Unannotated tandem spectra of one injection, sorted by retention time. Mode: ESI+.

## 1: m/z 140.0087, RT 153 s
{{78.994, 15} {80.992, 49} {87.991, 17} {88.990, 10} {97.007, 55} {98.013, 9} {99.003, 100} {104.958, 18} {106.953, 23} {109.010, 10} {110.010, 13} {117.018, 11} {120.987, 12} {122.950, 15} {122.986, 9} {124.969, 26} {125.973, 10} {126.980, 7} {127.954, 7}}

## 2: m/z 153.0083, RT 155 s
{{78.943, 6} {78.997, 40} {87.899, 6} {90.948, 8} {90.978, 11} {97.007, 100} {101.012, 28} {104.910, 8} {104.995, 18} {105.996, 6} {108.987, 22} {109.011, 13} {109.988, 6} {110.017, 33} {114.004, 7} {115.019, 19} {122.936, 5} {123.009, 36} {123.980, 8} {124.007, 14} {132.012, 27} {138.996, 13} {139.979, 10} {140.977, 14} {141.015, 56} {141.147, 6} {141.970, 6} {150.964, 9}}

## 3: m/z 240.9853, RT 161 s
{{73.993, 11} {84.958, 100} {85.026, 4} {100.934, 5} {102.969, 22} {116.967, 6} {120.980, 14} {130.980, 5} {134.979, 7} {138.991, 16} {140.004, 6} {143.987, 7} {146.988, 9} {152.986, 21} {154.972, 7} {157.022, 6} {162.972, 54} {168.064, 7} {169.063, 5} {170.985, 5} {171.009, 8} {180.984, 49} {198.999, 40} {200.003, 7} {212.142, 4} {238.057, 6}}

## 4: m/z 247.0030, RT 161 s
{{79.018, 4} {90.903, 16} {98.995, 4} {108.913, 13} {109.975, 10} {123.079, 3} {125.000, 19} {125.974, 6} {126.923, 8} {140.995, 26} {143.011, 43} {143.984, 39} {144.935, 5} {153.893, 21} {159.006, 100} {168.917, 28} {168.990, 26} {171.903, 44} {171.975, 8} {186.927, 52} {187.001, 49} {189.915, 14} {205.049, 4}}

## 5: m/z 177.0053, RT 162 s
{{76.998, 5} {77.994, 8} {79.020, 5} {86.003, 35} {86.995, 11} {87.996, 9} {91.054, 5} {95.009, 100} {96.006, 37} {97.003, 13} {104.014, 60} {105.011, 12} {108.990, 4} {116.005, 24} {117.002, 7} {118.002, 4} {125.010, 10} {126.009, 5} {147.006, 7}}

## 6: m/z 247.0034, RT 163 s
{{90.902, 18} {97.006, 4} {108.913, 11} {125.002, 12} {125.035, 3} {125.970, 4} {140.995, 11} {142.984, 7} {143.011, 45} {143.983, 30} {153.893, 32} {157.009, 4} {159.006, 100} {166.057, 4} {168.917, 17} {168.992, 34} {169.046, 4} {170.893, 4} {171.903, 41} {177.021, 4} {186.927, 85} {186.999, 40} {187.935, 3} {189.916, 13} {204.940, 9} {207.055, 5} {214.019, 4} {235.295, 4}}

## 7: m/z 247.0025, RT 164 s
{{79.019, 6} {87.957, 4} {90.904, 14} {108.913, 7} {109.976, 10} {124.084, 8} {125.000, 17} {126.926, 10} {129.077, 4} {140.995, 41} {142.023, 5} {143.011, 67} {143.985, 30} {153.894, 29} {157.010, 4} {158.970, 4} {159.006, 100} {161.991, 4} {166.994, 6} {168.918, 26} {168.991, 41} {171.872, 8} {171.905, 44} {186.928, 72} {187.001, 76} {189.914, 20} {204.940, 6} {209.946, 4}}

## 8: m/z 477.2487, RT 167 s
{{79.020, 27} {91.053, 3} {105.068, 3} {107.086, 11} {109.101, 3} {119.085, 100} {120.089, 6} {121.065, 3} {121.101, 13} {133.101, 6} {135.118, 5} {145.101, 12} {159.117, 8} {163.112, 9} {175.149, 5} {177.127, 32} {178.130, 4} {191.181, 4} {201.163, 5} {219.174, 49} {220.178, 7}}

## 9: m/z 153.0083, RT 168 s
{{78.995, 42} {79.020, 35} {88.990, 12} {97.007, 100} {101.013, 8} {102.018, 9} {104.993, 31} {105.967, 6} {108.985, 4} {110.017, 9} {116.980, 4} {118.015, 12} {123.004, 11} {126.998, 5} {138.959, 3} {139.003, 5} {140.961, 5} {140.977, 11} {141.015, 13} {141.989, 12}}

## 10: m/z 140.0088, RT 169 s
{{78.957, 7} {79.000, 16} {80.991, 15} {86.993, 10} {88.990, 10} {90.989, 9} {96.001, 13} {96.986, 7} {97.006, 100} {99.000, 18} {106.951, 21} {108.997, 11} {111.991, 7} {117.012, 15} {119.014, 23} {122.063, 8} {124.963, 9} {124.994, 22} {125.964, 20} {126.997, 9} {137.969, 10}}

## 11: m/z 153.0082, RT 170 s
{{78.996, 78} {79.020, 19} {80.060, 13} {89.100, 9} {90.977, 8} {97.006, 100} {101.013, 64} {104.959, 7} {104.994, 28} {108.987, 35} {109.009, 32} {110.019, 51} {115.020, 8} {116.909, 12} {118.019, 19} {120.940, 13} {122.967, 22} {123.011, 42} {132.014, 15} {135.950, 11} {140.977, 66} {141.015, 39} {141.988, 32} {143.019, 12} {143.967, 9}}

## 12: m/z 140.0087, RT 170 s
{{78.995, 19} {80.995, 10} {90.974, 8} {97.009, 51} {99.003, 100} {101.993, 12} {106.011, 12} {106.953, 16} {107.962, 9} {109.010, 13} {110.007, 15} {110.975, 7} {118.015, 10} {118.999, 10} {119.015, 18} {122.967, 7} {124.965, 23} {124.996, 14} {125.972, 20}}

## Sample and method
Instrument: Maxis II HD Bruker q-TOF
Run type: standard
Project: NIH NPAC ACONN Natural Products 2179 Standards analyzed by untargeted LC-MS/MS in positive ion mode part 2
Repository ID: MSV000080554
